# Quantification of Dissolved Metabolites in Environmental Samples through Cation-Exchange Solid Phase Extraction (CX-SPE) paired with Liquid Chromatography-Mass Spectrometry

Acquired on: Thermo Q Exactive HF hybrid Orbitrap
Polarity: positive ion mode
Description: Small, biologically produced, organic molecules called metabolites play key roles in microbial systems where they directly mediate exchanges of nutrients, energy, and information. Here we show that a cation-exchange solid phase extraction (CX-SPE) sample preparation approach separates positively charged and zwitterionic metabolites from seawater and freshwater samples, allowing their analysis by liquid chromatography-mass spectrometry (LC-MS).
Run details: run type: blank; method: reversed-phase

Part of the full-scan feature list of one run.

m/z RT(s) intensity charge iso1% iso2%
167.549 402 2.1e5 2 24 -
183.989 402 1.1e5 - - -
163.003 402 5.3e4 - - -
146.032 403 8.0e4 - - -
181.072 403 5.7e4 - - -
221.017 403 1.8e5 - - -
113.060 403 4.9e4 - - -
156.991 404 1.4e5 - - -
262.066 404 1.0e5 - - -
303.092 404 6.1e4 - - -
142.034 405 1.4e5 - - -
163.003 405 4.8e4 - - -
156.991 405 1.4e5 - - -
222.553 405 9.1e4 - - -
103.034 406 4.7e4 - - -
111.021 406 3.9e5 - - -
169.122 407 6.8e4 - - -
130.522 407 5.3e4 - - -
218.061 407 4.9e4 - - -
203.122 407 1.4e5 - - -
222.554 407 7.2e4 - - -
250.090 408 5.2e4 - - -
104.009 409 1.4e5 - - -
196.550 409 5.4e4 - - -
183.989 409 1.2e5 - - -
147.081 409 7.6e4 - - -
282.132 410 1.2e5 - - -
184.003 410 1.4e5 - - -
394.202 410 9.0e4 - - -
236.201 410 7.7e4 - - -
102.533 411 3.8e5 - - -
102.092 411 2.0e5 - - -
135.096 411 9.3e4 - - -
298.180 411 5.0e4 - - -
151.112 412 9.7e4 - - -
222.552 412 8.9e4 - - -
195.118 412 1.2e5 - - -
134.090 412 3.3e5 - - -
209.077 412 1.1e5 - - -
163.003 412 5.1e4 - - -
